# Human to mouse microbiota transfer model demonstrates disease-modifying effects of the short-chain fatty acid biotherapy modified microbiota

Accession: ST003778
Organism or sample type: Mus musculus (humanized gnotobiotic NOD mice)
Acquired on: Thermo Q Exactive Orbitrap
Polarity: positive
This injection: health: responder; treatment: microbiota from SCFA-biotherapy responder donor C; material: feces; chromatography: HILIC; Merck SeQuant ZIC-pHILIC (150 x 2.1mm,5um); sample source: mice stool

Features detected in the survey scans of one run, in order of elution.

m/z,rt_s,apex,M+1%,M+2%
296.1698,701,1.6e6,-,-
409.1729,701,1.3e6,-,-
230.0723,701,1.0e6,-,-
251.1030,702,4.1e6,-,-
414.2027,702,3.4e6,-,-
316.1375,702,2.7e6,-,-
240.1231,702,1.4e6,-,-
341.2629,702,1.4e6,-,-
327.1311,702,1.2e6,-,-
418.2300,702,1.1e6,-,-
177.0875,703,2.6e6,-,-
233.1132,703,1.4e6,-,-
214.1079,704,2.3e6,-,-
222.1341,704,1.6e6,-,-
388.1219,704,1.5e6,-,-
296.0860,704,1.4e6,-,-
265.1300,704,1.1e6,-,-
184.1085,705,4.0e6,-,-
274.1043,705,1.9e6,-,-
399.1778,705,1.6e6,-,-
310.1767,705,1.2e6,-,-
313.1031,705,1.0e6,-,-
349.1606,705,1.1e6,-,-
330.1159,706,4.2e6,-,-
379.1982,706,3.5e6,-,-
373.1584,706,1.5e6,-,-
138.1029,706,1.5e6,-,-
298.1283,706,1.2e6,-,-
259.1406,707,4.8e6,-,-
213.0876,707,2.4e6,-,-
287.1375,707,1.7e6,-,-
214.1192,707,1.6e6,-,-
201.1071,707,1.5e6,-,-
288.2038,707,1.5e6,-,-
358.1624,707,1.1e6,-,-
247.1292,708,4.0e6,-,-
277.0899,708,3.4e6,-,-
202.1191,708,2.1e6,-,-
215.1395,708,1.6e6,-,-
289.1127,708,1.5e6,-,-
227.1141,708,1.4e6,-,-
654.3097,708,1.4e6,-,-
380.1960,708,1.1e6,-,-
214.0823,709,1.2e6,-,-
342.0802,709,1.1e6,-,-
297.1060,710,4.7e6,-,-
175.0719,710,4.7e6,-,-
198.1243,710,2.8e6,-,-
351.1766,710,1.9e6,-,-
305.1234,710,1.7e6,-,-
261.1090,710,1.6e6,-,-
169.0590,710,1.5e6,-,-
147.0767,711,2.4e6,-,-
346.1616,711,1.3e6,-,-
197.0053,711,1.2e6,-,-
222.0548,712,1.8e6,-,-
331.1623,713,5.6e6,-,-
290.1592,713,1.1e6,-,-
146.0815,714,1.6e6,-,-
389.2095,714,1.1e6,-,-
230.1392,715,4.4e6,17,-
323.1242,715,1.2e6,-,-
323.1604,715,1.1e6,-,-
228.0984,716,3.9e6,-,-
323.0963,716,2.3e6,-,-
316.1024,716,2.3e6,-,-
331.0996,716,1.4e6,-,-
261.0949,716,1.7e6,-,-
301.1383,716,1.6e6,-,-
264.1448,716,1.2e6,-,-
266.1135,716,1.1e6,-,-
183.0657,717,2.6e6,-,-
313.1526,718,2.8e6,-,-
298.1404,718,1.6e6,-,-
238.0714,719,4.1e6,-,-
292.1032,719,3.5e6,-,-
301.1149,719,3.1e6,-,-
336.0670,719,2.9e6,-,-
165.0551,719,2.7e6,-,-
258.1338,719,2.6e6,-,-
304.1388,719,1.8e6,-,-
329.0844,720,1.7e6,-,-
249.0115,720,1.5e6,-,-
386.1496,720,1.3e6,-,-
293.1496,720,1.2e6,-,-
214.0713,721,3.1e6,-,-
253.0819,721,2.0e6,-,-
427.1826,721,1.1e6,-,-
347.1244,722,2.4e6,-,-
399.1853,722,1.8e6,-,-
185.0927,722,1.6e6,-,-
224.0558,722,1.3e6,-,-
206.0450,723,2.4e6,-,-
234.0776,724,5.0e6,-,-
273.1072,724,2.7e6,-,-
209.1395,724,1.7e6,-,-
331.1283,724,1.5e6,-,-
104.0707,724,1.4e6,-,-
410.1671,724,1.4e6,-,-
213.1239,725,4.3e6,-,-
